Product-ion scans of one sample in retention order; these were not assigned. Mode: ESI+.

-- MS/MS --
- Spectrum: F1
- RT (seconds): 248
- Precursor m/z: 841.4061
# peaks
86.097:7
212.101:7
213.163:6
229.153:100
230.156:12
244.122:7
245.131:4
264.136:8
315.085:6
341.191:4
376.155:5
440.247:90
441.244:17
442.260:6
527.281:6
553.328:9
579.237:14
580.227:4
581.240:4
733.437:4
755.391:6

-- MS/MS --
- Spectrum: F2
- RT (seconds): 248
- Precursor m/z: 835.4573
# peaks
212.102:14
229.153:89
230.154:16
343.196:5
358.195:18
359.197:7
405.210:4
440.249:100
441.250:23
442.255:5
579.241:22
580.242:6
640.363:6
755.394:7
831.391:5
832.393:5

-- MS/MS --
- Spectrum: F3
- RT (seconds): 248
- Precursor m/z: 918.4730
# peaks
181.089:18
186.169:18
192.017:18
205.061:23
211.147:16
213.155:27
217.116:20
219.058:23
228.138:16
229.151:41
244.123:40
245.108:22
263.130:18
277.147:17
351.129:19
355.165:17
357.217:26
371.246:16
397.232:18
440.254:29
440.285:27
475.220:18
640.364:100
641.360:41
642.376:17
720.096:18
720.294:16
737.287:19
782.879:18
787.355:19
788.405:18
802.970:21
900.453:20
908.419:23
916.410:18
916.941:19

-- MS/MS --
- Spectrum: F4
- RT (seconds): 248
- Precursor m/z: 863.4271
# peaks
106.048:7
120.079:8
147.073:8
217.118:6
222.092:6
226.122:7
230.114:16
231.175:18
244.128:8
245.129:7
263.131:8
300.191:7
314.127:5
318.200:18
323.169:7
327.155:7
341.191:6
350.972:5
358.137:5
374.159:7
549.268:7
590.269:6
593.977:5
640.357:6
641.309:8
659.880:6
711.354:8
728.375:5
788.385:6
803.302:5
813.062:6
813.714:6
819.774:8
861.424:5
861.690:6
863.435:100

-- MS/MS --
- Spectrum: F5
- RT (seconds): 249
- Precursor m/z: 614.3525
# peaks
136.069:5
155.080:15
187.103:4
197.129:9
199.181:17
215.138:100
216.141:17
226.150:4
227.176:10
229.150:5
254.150:6
255.133:4
258.100:4
263.140:5
272.161:60
273.164:14
292.129:11
326.173:4
339.237:4
367.227:5
371.187:6
385.241:16
421.173:7
422.184:6
534.255:5
581.357:13

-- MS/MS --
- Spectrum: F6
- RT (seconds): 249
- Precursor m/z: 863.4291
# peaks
86.094:5
129.096:4
132.092:4
133.060:5
147.071:5
173.127:5
213.119:4
226.117:4
227.111:5
229.156:6
230.113:13
231.170:9
233.155:6
244.128:5
288.157:5
292.126:5
318.200:4
324.173:5
359.192:4
395.221:4
397.216:5
428.211:9
429.212:5
433.201:5
445.214:4
525.715:4
548.270:6
594.332:9
621.799:4
640.361:7
655.300:4
696.316:4
788.394:5
838.419:4
860.354:4
863.431:100

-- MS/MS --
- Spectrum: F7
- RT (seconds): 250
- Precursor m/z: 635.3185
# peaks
136.073:6
229.152:18
233.125:9
279.131:100
280.134:15
442.186:5
539.248:12
617.297:4

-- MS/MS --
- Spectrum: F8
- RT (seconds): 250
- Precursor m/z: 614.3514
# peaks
136.074:11
155.078:11
169.138:6
199.180:10
215.138:100
216.140:11
227.178:6
228.181:4
229.150:6
230.112:5
258.103:4
272.159:62
273.160:9
292.128:7
367.233:6
385.246:9
390.230:4
421.162:4
454.220:4
518.303:6
581.366:11

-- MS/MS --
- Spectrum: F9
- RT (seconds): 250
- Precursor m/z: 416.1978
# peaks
87.096:7
102.055:8
103.052:5
116.073:4
119.048:6
120.080:20
132.100:20
136.073:100
137.079:7
197.125:8
199.103:17
199.136:4
204.103:4
227.103:18
233.127:7
261.120:23
283.142:65
284.144:20
311.136:38
312.143:10
390.168:10
409.177:4

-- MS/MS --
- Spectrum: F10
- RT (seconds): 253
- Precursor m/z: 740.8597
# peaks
166.084:4
185.090:4
217.131:7
233.092:10
245.126:10
261.088:12
263.136:100
264.139:19
392.179:6
611.314:4

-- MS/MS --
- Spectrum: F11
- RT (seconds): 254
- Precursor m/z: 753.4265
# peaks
169.131:8
197.126:7
229.153:46
230.112:13
230.157:6
240.097:6
241.081:4
258.107:41
259.111:4
310.207:6
338.135:4
367.233:4
409.208:7
436.218:3
437.204:18
438.205:5
454.227:11
455.226:3
526.818:4
530.296:5
539.319:3
550.287:10
567.312:18
568.314:6
607.306:4
624.338:6
624.875:33
625.378:24
625.880:7
626.387:3
686.395:5
744.423:16
744.923:14
745.424:6
745.922:3
753.427:100

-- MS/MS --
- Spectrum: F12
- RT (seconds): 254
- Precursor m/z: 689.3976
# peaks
181.096:6
185.163:4
199.107:10
209.091:5
227.103:5
229.153:100
230.156:10
280.163:21
308.157:7
326.169:12
376.227:5
393.248:23
394.251:4
421.241:12
439.256:9
478.266:12
496.278:6
530.297:7
686.398:5
689.396:18

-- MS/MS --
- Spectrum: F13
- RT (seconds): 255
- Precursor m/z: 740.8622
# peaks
166.083:5
217.131:8
233.091:7
245.126:12
261.089:6
263.137:100
264.140:12
392.177:5
505.209:4
611.326:5
714.373:4

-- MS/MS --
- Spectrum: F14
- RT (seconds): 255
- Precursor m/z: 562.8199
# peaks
86.098:11
101.068:20
105.064:7
118.087:26
136.069:9
148.054:11
171.147:66
183.111:7
187.104:11
199.106:62
199.144:58
200.141:21
208.105:7
227.101:39
229.155:12
245.113:100
246.121:19
263.143:10
278.141:13
306.141:10
326.162:8
326.203:8
342.176:28
343.180:8
344.179:64
345.182:11
350.222:8
355.168:7
358.204:11
427.270:16
455.267:25
456.261:12
472.288:24
486.275:9
554.335:12
555.329:13

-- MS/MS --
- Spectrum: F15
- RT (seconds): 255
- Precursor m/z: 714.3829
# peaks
118.084:7
130.107:5
157.095:5
171.148:17
175.106:42
199.145:37
200.146:7
205.057:7
223.074:6
229.152:7
230.112:21
244.138:7
247.112:13
258.141:5
296.196:7
318.190:5
322.141:98
323.145:11
324.142:5
342.172:6
392.187:5
405.216:5
421.210:15
439.286:5
455.268:8
473.208:18
474.210:7
540.325:8
583.324:41
584.326:11
647.305:100
648.307:37
649.304:18
650.304:6
653.399:13
654.404:9

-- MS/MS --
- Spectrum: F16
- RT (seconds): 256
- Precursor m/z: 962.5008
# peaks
217.131:8
227.101:10
245.127:12
268.164:10
322.172:5
326.169:23
387.237:9
415.234:9
471.222:12
473.236:9
474.242:5
542.295:5
548.272:100
549.275:29
550.275:5
570.290:16
571.297:5
641.331:9
712.406:4
717.366:5
740.397:25
741.403:12
792.393:80
793.397:40
794.402:8
887.470:11
888.474:9
962.500:84

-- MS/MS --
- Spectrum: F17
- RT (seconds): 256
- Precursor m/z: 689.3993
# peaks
199.111:6
209.091:10
227.103:10
229.154:100
230.157:12
280.163:22
308.160:8
326.170:10
393.250:14
421.243:8
439.258:11
478.264:16
496.280:9
686.393:6
689.401:19

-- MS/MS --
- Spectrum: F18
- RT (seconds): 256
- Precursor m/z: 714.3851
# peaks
129.101:8
166.087:4
171.146:13
175.107:41
199.143:36
205.061:5
230.115:10
247.109:4
296.199:6
322.141:69
323.148:9
324.141:4
342.178:8
421.212:21
422.217:4
455.257:6
473.206:16
528.258:6
530.220:7
583.319:29
584.316:14
585.329:5
647.306:100
648.310:38
649.302:12
653.404:12
654.406:6

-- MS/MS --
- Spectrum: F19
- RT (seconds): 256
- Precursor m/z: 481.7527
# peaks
120.080:100
121.083:10
143.119:12
171.112:7
199.109:7
217.132:25
219.148:5
223.106:69
224.110:4
227.101:57
228.105:5
245.128:29
246.130:5
247.145:4
268.166:12
298.175:13
316.168:5
326.171:48
327.169:7
387.236:6
415.236:6
443.237:5
445.245:4
471.224:25
472.229:8

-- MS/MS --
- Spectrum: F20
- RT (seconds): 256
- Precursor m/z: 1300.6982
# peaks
231.113:4
284.136:3
337.230:4
473.228:3
594.326:19
595.325:12
610.359:2
838.444:5
840.461:4
854.949:3
954.574:3
1000.489:3
1001.519:3
1028.497:3
1071.589:5
1072.604:4
1213.275:3
1235.801:3
1238.448:3
1270.827:4
1294.369:5
1295.948:4
1300.705:100

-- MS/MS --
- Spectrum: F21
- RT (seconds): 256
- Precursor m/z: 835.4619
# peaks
136.074:9
181.096:9
187.108:6
212.104:4
229.154:58
230.158:8
231.161:5
258.110:7
263.142:4
292.129:38
293.133:7
339.201:4
341.186:4
404.141:4
421.173:71
422.174:13
440.254:18
441.259:3
473.273:4
491.183:7
492.174:6
502.296:4
530.298:4
562.215:8
617.296:9
624.893:4
640.367:5
641.374:3
686.401:5
689.401:4
702.396:4
704.355:7
730.382:15
731.379:11
787.426:6
835.467:100

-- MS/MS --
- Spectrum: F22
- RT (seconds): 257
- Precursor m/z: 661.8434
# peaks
136.073:9
173.127:18
201.123:39
202.127:13
229.150:6
230.110:100
231.111:6
245.112:6
263.138:7
300.190:42
301.188:7
408.191:5
463.253:23
464.245:5
594.330:8
609.335:5

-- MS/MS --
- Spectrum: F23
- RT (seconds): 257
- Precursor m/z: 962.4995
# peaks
217.132:4
227.101:8
245.128:7
268.164:8
322.173:4
326.169:23
327.172:4
387.237:6
415.232:11
471.224:11
473.239:10
548.269:99
549.273:29
550.276:6
570.291:16
571.293:7
641.328:8
642.331:4
717.359:7
740.399:30
741.401:12
792.391:85
793.396:37
794.397:10
887.469:13
888.470:7
962.499:100

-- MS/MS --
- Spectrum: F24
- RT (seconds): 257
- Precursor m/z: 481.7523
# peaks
120.080:100
121.084:9
143.115:10
171.112:7
199.106:12
217.132:29
219.146:5
223.105:52
224.110:6
227.101:50
245.127:28
268.162:10
298.171:8
326.169:37
327.171:6
471.218:20
472.222:5

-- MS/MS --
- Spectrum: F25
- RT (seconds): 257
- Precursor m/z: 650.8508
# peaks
201.122:14
213.083:4
230.112:100
231.114:11
300.190:26
337.218:5
365.218:10
463.251:8
594.324:8
609.337:10

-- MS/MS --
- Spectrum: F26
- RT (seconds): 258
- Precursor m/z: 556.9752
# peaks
136.074:30
169.134:8
181.094:22
197.123:5
229.154:100
230.157:9
258.105:8
275.103:11
280.162:6
292.129:39
293.129:5
310.211:4
421.167:22

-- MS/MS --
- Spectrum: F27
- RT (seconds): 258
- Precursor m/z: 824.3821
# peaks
147.071:5
229.153:97
230.152:5
244.128:13
245.124:10
275.098:5
288.115:19
343.194:8
357.225:5
358.198:5
359.202:6
360.188:19
362.192:5
376.148:6
401.209:5
427.163:5
440.248:99
441.213:5
441.249:20
473.163:7
474.163:7
491.175:73
492.177:14
492.849:5
493.208:6
527.263:5
534.221:20
535.218:12
544.200:6
562.215:100
563.216:27
647.304:16
659.257:5
679.370:5
755.400:12
822.441:15

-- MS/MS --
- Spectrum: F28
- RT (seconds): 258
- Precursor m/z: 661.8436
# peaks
86.093:6
129.100:5
173.127:6
201.122:15
215.137:6
229.155:8
230.114:31
235.136:5
244.126:7
245.111:100
246.115:8
263.141:7
296.160:4
300.186:13
342.179:6
365.215:8
419.750:5
496.307:9
583.320:9
584.311:6
594.322:5

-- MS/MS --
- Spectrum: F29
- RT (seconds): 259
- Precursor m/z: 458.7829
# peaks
110.070:15
183.147:6
211.141:6
223.156:12
229.152:100
230.158:13
251.147:22
347.183:17
348.161:6
365.192:38
366.200:7

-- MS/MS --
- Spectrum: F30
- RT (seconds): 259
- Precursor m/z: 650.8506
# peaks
116.068:4
136.077:5
147.075:4
173.128:9
201.118:10
215.138:4
230.111:100
231.112:14
244.127:4
245.126:6
300.188:16
365.213:9
463.255:7
594.313:7
609.344:12

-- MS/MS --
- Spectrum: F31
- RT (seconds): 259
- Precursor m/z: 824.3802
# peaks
147.076:7
212.100:8
217.133:5
229.153:100
230.165:5
231.167:5
244.128:52
245.134:7
246.131:6
288.108:9
314.146:7
343.195:5
360.192:13
361.201:4
376.144:5
440.252:31
441.255:15
442.247:5
463.236:4
473.156:4
491.175:39
492.180:14
493.182:6
518.193:6
534.211:8
535.220:4
562.215:57
563.209:7
593.331:4
647.294:5
656.318:5
674.321:5
707.386:5
755.388:6
822.452:7

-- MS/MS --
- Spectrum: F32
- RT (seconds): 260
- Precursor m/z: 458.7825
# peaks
110.069:16
138.064:4
183.146:7
200.135:4
229.152:100
230.154:12
251.149:19
261.130:5
279.145:4
347.178:17
348.177:9
365.190:56
366.192:13
374.216:6
392.220:5

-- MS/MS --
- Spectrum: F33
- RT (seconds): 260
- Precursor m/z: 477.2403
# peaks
120.079:21
148.062:4
169.095:5
217.129:13
218.135:8
245.113:100
246.120:6
247.115:4
267.147:22
268.152:11
269.156:5
295.140:26
296.146:6
316.164:4
392.195:5
394.211:15
397.191:4
465.243:6

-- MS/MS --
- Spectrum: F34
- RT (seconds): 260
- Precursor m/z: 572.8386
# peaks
136.073:8
173.127:14
201.123:8
213.079:6
229.115:4
229.152:100
230.155:19
244.121:6
251.122:4
251.157:4
344.156:4
360.193:5
478.272:5

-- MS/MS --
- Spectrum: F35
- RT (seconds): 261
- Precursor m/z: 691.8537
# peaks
86.093:8
118.080:5
129.049:10
136.076:9
137.078:12
159.077:6
199.172:5
211.145:7
215.135:6
227.140:5
227.174:10
229.153:17
235.137:8
244.128:5
247.166:5
259.132:6
263.131:7
267.153:8
279.131:100
280.135:21
281.134:5
299.125:5
322.161:5
344.175:5
358.193:5
383.205:6
402.151:5
489.166:5
529.174:5
539.235:11
540.253:7
558.294:5
601.331:5
619.690:6
652.311:5
688.337:5

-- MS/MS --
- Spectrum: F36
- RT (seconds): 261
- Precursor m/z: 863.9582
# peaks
244.128:100
245.130:14
300.191:8
357.214:5
463.250:7
656.324:13
707.376:6
708.379:4

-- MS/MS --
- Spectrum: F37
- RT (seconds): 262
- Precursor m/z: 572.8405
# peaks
110.073:5
115.089:7
136.075:7
173.126:8
181.079:7
183.148:9
201.124:13
202.127:5
229.153:100
230.155:17
231.103:4
244.127:31
245.144:5
300.141:5
311.151:6
388.214:5
399.149:4
399.203:5
565.311:4
570.276:4

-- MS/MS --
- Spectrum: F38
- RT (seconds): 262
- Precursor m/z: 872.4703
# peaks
201.120:4
244.128:100
245.131:19
300.187:10
357.209:5
463.250:15
656.323:13
707.376:5
863.946:7

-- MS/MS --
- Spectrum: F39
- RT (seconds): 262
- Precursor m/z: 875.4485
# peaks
201.120:4
244.128:100
245.127:10
300.194:9
357.210:6
463.252:8
656.330:11
657.326:5
707.389:5

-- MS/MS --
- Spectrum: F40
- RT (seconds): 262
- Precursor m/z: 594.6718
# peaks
136.071:7
169.134:14
173.126:5
229.153:100
230.105:5
230.157:8
244.127:14
245.129:4
249.159:18
250.168:4
258.109:12
277.150:12
281.169:4
292.131:7
405.214:21
471.222:5
506.259:4
527.285:5
534.265:8
535.252:4
591.308:5
592.321:4

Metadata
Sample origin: Mus musculus
Instrument: maXis
Preparation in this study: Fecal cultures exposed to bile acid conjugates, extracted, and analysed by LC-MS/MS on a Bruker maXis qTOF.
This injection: treatment: Phe-conjugated bile acid; dose: 5 uM; material: fecal culture; method: LC-MS maXis
Project: Fecul Cultures with Microbially Conjugated Bile Acids
MassIVE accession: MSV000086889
